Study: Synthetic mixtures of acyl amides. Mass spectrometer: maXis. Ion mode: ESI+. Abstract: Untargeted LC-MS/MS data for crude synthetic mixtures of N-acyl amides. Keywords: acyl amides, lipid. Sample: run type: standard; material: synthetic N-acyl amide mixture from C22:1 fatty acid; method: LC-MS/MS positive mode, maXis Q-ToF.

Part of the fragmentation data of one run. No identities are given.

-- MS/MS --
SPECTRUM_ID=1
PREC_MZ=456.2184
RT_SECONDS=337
117.0679 4 | 121.0638 5 | 143.0721 5 | 144.0811 70 | 145.0844 7
157.0802 8 | 184.0896 7 | 193.0822 4 | 196.0876 91 | 197.0881 8
310.1334 8 | 313.1457 100 | 314.1483 22 | 315.1565 4 | 327.1586 13
339.1606 19 | 340.1663 7 | 456.2187 60

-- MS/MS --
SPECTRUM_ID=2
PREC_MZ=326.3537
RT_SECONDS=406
115.1205 6 | 123.0790 7 | 142.1589 99 | 143.1618 11 | 185.2006 100
186.2067 12 | 209.0694 5 | 238.2152 6

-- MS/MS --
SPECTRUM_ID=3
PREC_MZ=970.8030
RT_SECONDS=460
476.3826 10 | 477.3916 3 | 495.4276 100 | 496.4311 30 | 497.4331 6
498.3668 19 | 499.3729 5

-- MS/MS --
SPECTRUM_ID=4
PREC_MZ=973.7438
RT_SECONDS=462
476.3878 38 | 477.3855 10 | 495.4283 58 | 496.4309 22 | 498.3678 100
499.3673 26 | 500.3812 4

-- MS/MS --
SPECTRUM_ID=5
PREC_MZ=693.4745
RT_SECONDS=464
123.0447 3 | 123.0799 3 | 179.0675 2 | 197.0790 2 | 277.1413 2
285.1392 2 | 392.3886 3 | 393.1880 2 | 409.4177 13 | 410.4191 5
691.3535 2 | 693.4761 100

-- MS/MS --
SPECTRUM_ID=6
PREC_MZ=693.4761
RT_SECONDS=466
335.1870 4 | 409.4177 11 | 432.3950 10 | 454.3759 17 | 693.4751 100

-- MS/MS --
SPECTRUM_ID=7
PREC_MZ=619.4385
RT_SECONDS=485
137.0549 1 | 290.9292 1 | 311.9441 1 | 331.9523 1 | 349.9628 1
351.9587 1 | 352.9451 1 | 393.9684 1 | 413.9740 1 | 415.9698 1
455.9892 2 | 475.9892 1 | 477.9475 1 | 477.9873 4 | 540.0060 7
541.0134 1 | 558.0182 3 | 619.4398 100

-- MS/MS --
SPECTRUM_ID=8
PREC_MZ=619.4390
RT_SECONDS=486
125.9898 1 | 270.0081 1 | 309.9519 1 | 331.9570 1 | 351.9591 1
393.9694 3 | 413.9783 1 | 415.9724 1 | 416.9525 1 | 455.9888 2
475.9904 1 | 477.9896 3 | 478.9843 1 | 494.0104 1 | 540.0051 8
541.0107 1 | 558.0204 3 | 619.4378 100

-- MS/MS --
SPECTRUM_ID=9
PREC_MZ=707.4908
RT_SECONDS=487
193.0824 2 | 207.0968 2 | 345.1547 2 | 454.3824 2 | 705.4435 2
707.4910 100

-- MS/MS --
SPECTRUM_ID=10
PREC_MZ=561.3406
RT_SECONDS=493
95.0864 9 | 120.0125 10 | 122.0272 62 | 151.9835 55 | 152.0705 7
152.9834 6 | 153.9809 7 | 177.9989 10 | 195.0265 20 | 241.0312 100
242.0346 11 | 319.2974 7 | 321.3183 9 | 353.2865 9 | 406.3340 8
440.3202 17 | 442.3337 11 | 561.3417 23

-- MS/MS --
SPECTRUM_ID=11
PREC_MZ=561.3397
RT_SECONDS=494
120.0106 11 | 122.0270 60 | 151.9837 61 | 153.9989 9 | 177.9994 13
195.0256 14 | 241.0317 100 | 242.0328 8 | 243.0281 11 | 319.3005 7
321.3162 10 | 353.2879 5 | 406.3327 10 | 440.3211 19 | 441.3242 5
442.3349 13 | 443.3391 5 | 561.3393 14

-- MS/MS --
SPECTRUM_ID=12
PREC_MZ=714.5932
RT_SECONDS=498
121.0312 2 | 123.0408 3 | 137.0510 2 | 179.0673 2 | 197.0776 2
209.0765 2 | 237.1098 2 | 296.1535 2 | 342.2809 76 | 343.2821 19
356.2939 6 | 413.3528 5 | 414.3535 2 | 430.3763 3 | 696.5784 2
697.5715 6 | 698.5824 2 | 714.5925 100

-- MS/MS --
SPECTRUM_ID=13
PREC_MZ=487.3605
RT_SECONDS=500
120.0885 2 | 152.0703 2 | 193.0871 2 | 207.0001 2 | 487.3614 100

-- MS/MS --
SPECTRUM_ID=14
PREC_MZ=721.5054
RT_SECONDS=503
123.0411 3 | 195.1005 2 | 255.1221 2 | 283.1104 2 | 719.3658 3
719.4865 2 | 721.5052 100

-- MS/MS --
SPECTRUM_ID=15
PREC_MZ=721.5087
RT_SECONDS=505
123.0775 3 | 197.0776 3 | 209.0804 3 | 255.1259 3 | 271.1152 3
325.1283 3 | 329.1600 3 | 425.1844 3 | 721.5068 100

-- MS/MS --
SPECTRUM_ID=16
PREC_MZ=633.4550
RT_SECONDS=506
123.0420 1 | 123.0797 2 | 177.0895 1 | 195.1031 1 | 197.0799 1
209.1125 1 | 237.1134 1 | 247.0536 1 | 281.1361 1 | 295.1193 1
329.1549 1 | 333.2760 1 | 631.4078 2 | 633.4549 100

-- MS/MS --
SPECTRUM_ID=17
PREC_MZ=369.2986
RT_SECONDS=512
121.0640 4 | 123.0428 5 | 181.0825 4 | 183.0663 3 | 209.0764 5
237.1127 3 | 309.1345 3 | 367.1689 3 | 367.2062 3 | 369.2981 100

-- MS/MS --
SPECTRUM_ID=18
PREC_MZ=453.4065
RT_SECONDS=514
107.0860 26 | 115.0860 75 | 116.0713 100 | 123.0423 37 | 133.0966 38
144.0867 26 | 181.0828 28 | 209.0805 54 | 223.0946 32 | 267.1196 44
436.3833 26 | 451.1961 38 | 453.4110 93

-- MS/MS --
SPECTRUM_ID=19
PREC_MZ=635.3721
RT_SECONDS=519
178.0362 10 | 224.0354 8 | 225.0345 6 | 233.1145 6 | 251.0478 12
252.0528 11 | 269.0596 84 | 270.0631 8 | 277.1767 7 | 295.1544 6
297.0558 9 | 298.0374 12 | 315.0663 68 | 316.0681 14 | 317.0734 7
323.1432 7 | 333.0793 9 | 633.4541 100

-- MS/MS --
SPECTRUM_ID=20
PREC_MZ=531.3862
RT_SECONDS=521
135.1173 3 | 137.0959 3 | 179.0694 4 | 197.0788 6 | 321.2443 3
529.3802 3 | 531.3862 100

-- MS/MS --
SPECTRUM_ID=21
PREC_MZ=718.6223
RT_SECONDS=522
123.0411 10 | 179.0686 4 | 197.0793 4 | 209.0812 6 | 211.0949 4
251.0916 6 | 277.1818 4 | 295.1167 4 | 344.2971 67 | 345.3020 10
358.3098 6 | 415.3729 6 | 700.6161 4 | 715.4993 3 | 718.6256 100

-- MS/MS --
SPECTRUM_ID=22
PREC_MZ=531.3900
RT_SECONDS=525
123.0437 3 | 133.0298 2 | 137.0613 4 | 179.1069 3 | 181.0835 5
197.0763 4 | 209.0801 3 | 389.2014 2 | 417.3009 3 | 431.2706 3
473.3534 3 | 529.3710 7 | 531.3873 100

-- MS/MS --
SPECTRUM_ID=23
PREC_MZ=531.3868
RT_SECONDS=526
123.0426 3 | 137.0571 4 | 151.0400 7 | 167.0691 3 | 168.0641 18
179.0327 6 | 197.0448 16 | 197.0816 4 | 209.0797 3 | 214.0734 20
325.1593 3 | 529.2737 5 | 529.3858 3 | 531.3892 100

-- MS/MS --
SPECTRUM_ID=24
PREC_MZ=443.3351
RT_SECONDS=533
123.0408 3 | 177.0864 4 | 181.0821 5 | 193.0843 4 | 237.1098 6
441.3184 4 | 443.3341 100

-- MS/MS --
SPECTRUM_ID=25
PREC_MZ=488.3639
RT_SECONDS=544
102.0546 5 | 149.0271 19 | 166.0536 51 | 167.0572 3 | 168.0500 3
348.3220 2 | 376.3582 12 | 377.3621 4 | 422.3632 100 | 423.3674 32
424.3671 4 | 488.3672 5

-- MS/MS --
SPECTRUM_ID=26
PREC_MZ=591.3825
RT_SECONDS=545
166.0332 24 | 178.0304 7 | 190.0319 6 | 192.0493 20 | 193.0564 8
206.0282 9 | 210.0600 6 | 224.0395 5 | 236.0356 7 | 253.0656 13
254.0491 100 | 255.0532 11 | 269.0582 8 | 271.0752 45 | 272.0778 7
289.0856 11 | 589.4290 34 | 591.3821 9

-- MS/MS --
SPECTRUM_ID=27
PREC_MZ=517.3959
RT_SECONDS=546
123.0431 2 | 151.0845 15 | 152.0692 16 | 153.0715 2 | 179.0639 2
181.0459 3 | 181.0872 3 | 197.0895 19 | 198.0751 2 | 237.1108 3
255.1190 3 | 327.1749 2 | 457.3350 2 | 515.2882 3 | 515.3619 2
517.3951 100

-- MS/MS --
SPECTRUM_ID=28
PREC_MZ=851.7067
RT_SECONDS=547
88.0394 5 | 106.0499 100 | 107.0530 4 | 303.3042 2 | 321.3155 14
322.3189 3 | 380.3542 2 | 408.3476 8 | 409.3475 3 | 426.3582 76
427.3609 21 | 428.3651 3

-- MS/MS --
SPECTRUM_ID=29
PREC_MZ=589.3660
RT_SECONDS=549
195.0352 2 | 206.0269 12 | 210.0225 5 | 223.0537 41 | 224.0565 4
234.0226 3 | 252.0326 23 | 253.0356 3 | 269.0592 100 | 270.0623 13
271.0557 5

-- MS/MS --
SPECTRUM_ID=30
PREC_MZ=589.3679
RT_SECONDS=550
195.0340 2 | 206.0286 16 | 210.0210 6 | 223.0549 43 | 224.0574 5
234.0228 2 | 252.0329 24 | 253.0359 2 | 269.0601 100 | 270.0632 12
271.0566 4 | 321.3181 2

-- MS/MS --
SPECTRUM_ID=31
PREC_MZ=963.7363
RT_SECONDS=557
123.0426 2 | 462.3559 78 | 463.3586 21 | 464.3608 4 | 524.3719 100
525.3729 32 | 526.3748 8

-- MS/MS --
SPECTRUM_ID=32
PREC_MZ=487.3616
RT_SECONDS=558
123.0416 3 | 149.0274 4 | 151.0387 6 | 166.0539 16 | 168.0715 5
188.0723 3 | 197.0796 2 | 211.0923 2 | 376.3636 3 | 422.3658 29
423.3718 5 | 424.3683 4 | 440.3136 3 | 441.3122 3 | 484.3368 3
485.3388 4 | 485.3764 4 | 487.3619 100

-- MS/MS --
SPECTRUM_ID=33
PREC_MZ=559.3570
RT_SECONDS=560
137.0602 3 | 165.0273 4 | 178.0367 4 | 193.0432 53 | 194.0450 9
195.0595 4 | 197.0805 3 | 222.0235 11 | 223.0540 2 | 239.0490 100
240.0527 13 | 241.0465 3 | 253.1064 2 | 440.3083 3 | 559.3558 18

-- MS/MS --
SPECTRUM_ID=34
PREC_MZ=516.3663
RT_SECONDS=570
123.0419 31 | 123.0788 16 | 137.0556 17 | 146.0608 32 | 158.0605 100
159.0642 20 | 175.0859 24 | 183.0628 16 | 195.0976 26 | 223.0929 17
237.1100 29 | 239.1274 15 | 255.1202 20 | 420.3859 91 | 421.3913 44
442.3613 17 | 454.3246 36 | 472.3730 17

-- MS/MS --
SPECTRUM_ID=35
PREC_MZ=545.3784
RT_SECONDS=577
149.0058 6 | 166.0306 3 | 181.0739 4 | 208.0433 100 | 209.0459 10
210.0432 5 | 225.0696 85 | 226.0722 10 | 227.0757 9

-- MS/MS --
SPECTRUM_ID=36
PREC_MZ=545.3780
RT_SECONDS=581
149.0051 5 | 166.0323 3 | 208.0430 96 | 209.0456 11 | 210.0396 5
225.0699 100 | 226.0723 10 | 227.0712 4

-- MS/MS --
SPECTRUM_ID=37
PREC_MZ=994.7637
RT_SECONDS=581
130.0648 5 | 146.0596 3 | 150.0587 22 | 159.0915 29 | 187.0861 3
188.0705 68 | 189.0750 7 | 205.0978 100 | 206.1019 11 | 422.3600 4
470.3654 8 | 471.3674 3 | 479.4021 12 | 480.4055 6 | 507.3959 5
525.4062 53 | 526.4100 23 | 527.4142 4

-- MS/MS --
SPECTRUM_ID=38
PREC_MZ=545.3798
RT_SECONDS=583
149.0053 6 | 166.0337 4 | 180.0500 3 | 197.0772 3 | 208.0436 92
209.0457 15 | 210.0371 6 | 225.0696 100 | 226.0726 14 | 227.0701 5
543.4401 4

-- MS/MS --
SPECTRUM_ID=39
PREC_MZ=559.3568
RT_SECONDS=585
97.1013 4 | 123.0412 4 | 178.0333 26 | 181.0854 6 | 192.0114 4
195.0591 56 | 196.0607 8 | 204.0105 5 | 210.0249 4 | 222.0221 62
223.0222 4 | 224.0204 7 | 239.0485 100 | 240.0518 8 | 498.3439 5
515.3665 18 | 516.3683 8 | 559.3549 9

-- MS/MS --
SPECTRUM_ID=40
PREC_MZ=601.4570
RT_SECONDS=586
123.0425 48 | 137.0557 22 | 138.0611 21 | 181.0857 39 | 193.0858 20
195.0939 16 | 209.0793 19 | 216.1048 16 | 233.1294 43 | 237.1100 17
237.1611 17 | 262.1075 18 | 279.1338 100 | 280.1377 22 | 311.1475 26
482.3574 31 | 557.4651 45 | 599.4644 40

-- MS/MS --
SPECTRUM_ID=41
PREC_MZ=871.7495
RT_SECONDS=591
116.0707 44 | 117.0739 3 | 436.3792 100 | 437.3828 30 | 438.3859 5

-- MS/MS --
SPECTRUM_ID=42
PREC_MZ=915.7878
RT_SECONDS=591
116.0708 16 | 138.0906 6 | 436.3802 43 | 437.3830 7 | 458.3612 75
458.3931 43 | 459.3661 22 | 459.4015 13 | 460.3649 5 | 479.2238 4
479.2570 4 | 480.3435 100 | 481.2081 4 | 481.2413 6 | 481.3456 27
482.3495 6 | 483.2153 4 | 483.2565 6

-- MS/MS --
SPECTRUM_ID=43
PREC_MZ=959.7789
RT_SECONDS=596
132.1030 7 | 251.1215 6 | 452.4024 7 | 464.3341 5 | 474.3919 100
475.4003 25 | 505.2325 6 | 505.3104 5 | 507.1876 5 | 507.2208 11
508.3768 79 | 509.2347 13 | 509.3063 7 | 509.3809 40 | 510.3841 7
511.2441 13 | 512.2862 6 | 513.2324 5

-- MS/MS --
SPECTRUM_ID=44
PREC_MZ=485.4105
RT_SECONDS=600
103.0543 2 | 120.0810 55 | 121.0836 6 | 123.0425 5 | 137.0584 2
165.0546 3 | 166.0873 33 | 167.0911 3 | 181.0835 2 | 183.0652 2
209.0784 2 | 237.1080 2 | 293.1738 2 | 295.1548 3 | 307.1546 2
483.2541 2 | 483.3647 4 | 485.4118 100

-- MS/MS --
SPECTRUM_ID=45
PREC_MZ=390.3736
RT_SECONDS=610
123.0420 6 | 193.0848 6 | 331.1593 5 | 333.1715 4 | 333.1962 4
373.2421 4 | 388.2175 4 | 390.3738 100

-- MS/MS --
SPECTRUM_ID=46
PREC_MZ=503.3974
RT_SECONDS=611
123.0427 1 | 501.3767 13 | 503.3972 100

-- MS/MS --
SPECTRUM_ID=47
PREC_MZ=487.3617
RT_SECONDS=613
117.0718 1 | 121.0622 1 | 133.0806 1 | 144.0813 26 | 145.0834 31
146.0870 16 | 147.0919 2 | 148.0793 1 | 155.0656 1 | 161.1073 1
162.1099 1 | 209.0788 1 | 253.0981 1 | 305.1542 1 | 467.3966 2
484.4262 2 | 485.3470 1 | 487.3611 100

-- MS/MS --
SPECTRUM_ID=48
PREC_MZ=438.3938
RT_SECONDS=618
109.1002 9 | 116.0709 100 | 121.0623 11 | 123.0410 31 | 139.0752 10
151.0725 7 | 181.0852 9 | 191.0687 9 | 209.0776 20 | 221.1164 8
223.0924 7 | 225.0715 7 | 235.0972 8 | 237.1094 11 | 251.0912 7
251.1284 10 | 267.1181 9 | 379.1352 9

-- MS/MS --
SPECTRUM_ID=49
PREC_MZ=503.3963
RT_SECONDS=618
123.0403 2 | 126.0212 10 | 181.0843 2 | 182.0839 3 | 321.3170 2
501.3768 100 | 503.3987 22

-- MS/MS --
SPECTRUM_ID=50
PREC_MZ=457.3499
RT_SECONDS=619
86.0930 3 | 121.0644 29 | 122.0682 4 | 123.0414 5 | 132.1013 3
137.0561 3 | 138.0916 5 | 177.0943 2 | 181.0858 4 | 193.0880 4
197.0815 5 | 209.0779 5 | 225.0741 3 | 237.1062 5 | 267.1203 3
385.1841 2 | 455.2161 3 | 457.3494 100

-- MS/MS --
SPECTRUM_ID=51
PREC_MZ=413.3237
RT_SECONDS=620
121.0628 5 | 123.0411 6 | 123.0774 3 | 137.0574 3 | 137.0960 3
149.0943 3 | 179.0671 4 | 209.0807 5 | 255.1194 3 | 281.1391 3
411.2075 4 | 413.3260 100

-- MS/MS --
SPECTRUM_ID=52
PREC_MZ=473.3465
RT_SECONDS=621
123.0412 2 | 149.0066 2 | 156.0731 2 | 181.0843 3 | 191.0692 2
193.0823 2 | 197.0803 2 | 209.0764 2 | 211.0968 1 | 251.1220 2
267.1256 4 | 471.3281 5 | 473.3460 100

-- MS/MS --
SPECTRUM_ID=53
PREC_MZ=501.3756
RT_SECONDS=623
120.0809 3 | 123.0417 3 | 126.0232 3 | 137.0569 5 | 180.1072 3
181.0838 4 | 182.0845 2 | 195.0988 3 | 223.0991 2 | 235.1338 3
237.1118 3 | 255.1189 3 | 295.1504 4 | 305.1573 4 | 499.2623 2
499.3187 2 | 499.3622 2 | 501.3771 100

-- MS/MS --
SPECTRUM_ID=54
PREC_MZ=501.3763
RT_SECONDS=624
120.0804 3 | 121.0606 2 | 123.0407 7 | 126.0227 3 | 165.0529 2
179.1060 2 | 181.0827 2 | 195.1021 3 | 197.0774 2 | 237.1111 2
251.0904 2 | 251.1255 2 | 311.1477 2 | 337.1665 2 | 353.1977 3
499.2585 2 | 499.3492 3 | 501.3765 100

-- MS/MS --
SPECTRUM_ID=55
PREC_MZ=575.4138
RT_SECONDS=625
123.0409 3 | 137.0593 1 | 181.0815 1 | 191.0643 1 | 193.0868 1
205.1174 1 | 209.0808 1 | 223.0951 2 | 237.1134 1 | 251.1234 2
329.1591 1 | 490.2917 8 | 515.4444 3 | 572.4688 1 | 573.3393 2
573.4005 2 | 573.4793 5 | 575.4120 100

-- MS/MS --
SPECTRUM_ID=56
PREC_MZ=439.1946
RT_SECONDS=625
121.0638 59 | 123.0422 100 | 177.0906 45 | 179.0678 68 | 179.1036 47
181.0829 91 | 191.0700 49 | 193.0848 34 | 197.0775 35 | 209.0775 75
211.0908 35 | 223.0942 43 | 237.1082 54 | 251.1248 42 | 252.1305 39
265.1087 35 | 267.1223 74 | 437.2367 97

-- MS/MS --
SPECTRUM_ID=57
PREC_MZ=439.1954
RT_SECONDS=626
116.0718 32 | 121.0626 40 | 123.0405 100 | 137.0592 41 | 163.0744 31
179.0673 21 | 181.0815 44 | 193.0834 51 | 195.0983 24 | 209.0802 49
223.0950 21 | 235.1347 26 | 237.1100 34 | 251.1226 27 | 277.1448 21
295.1545 23 | 437.2410 63 | 439.1949 23

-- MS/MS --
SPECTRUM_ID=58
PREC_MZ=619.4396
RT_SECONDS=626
123.0427 2 | 137.0562 2 | 181.0840 3 | 193.0834 3 | 277.1752 2
309.1665 2 | 329.1566 2 | 393.9671 2 | 477.9915 2 | 490.2933 8
491.2994 2 | 540.0042 9 | 558.0164 2 | 616.5170 2 | 617.4207 3
617.4695 4 | 617.5292 3 | 619.4389 100

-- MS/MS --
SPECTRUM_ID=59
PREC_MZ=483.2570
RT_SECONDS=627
123.0428 10 | 137.0588 4 | 144.0811 100 | 145.0856 13 | 163.0505 10
177.0915 3 | 179.0677 3 | 181.0837 8 | 205.0842 4 | 209.0804 4
223.0939 5 | 235.1294 5 | 237.1101 12 | 293.1389 5 | 295.1558 5
351.1775 4 | 481.2621 5 | 481.4193 3

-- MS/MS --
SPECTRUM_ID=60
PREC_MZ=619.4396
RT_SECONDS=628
123.0429 3 | 138.0656 2 | 153.0534 2 | 195.0991 3 | 209.0761 2
235.1293 2 | 237.1126 3 | 323.1463 2 | 335.1518 2 | 415.9715 2
490.2928 6 | 491.3003 3 | 540.0032 7 | 616.5236 2 | 617.2801 2
617.4354 3 | 617.4995 4 | 619.4397 100
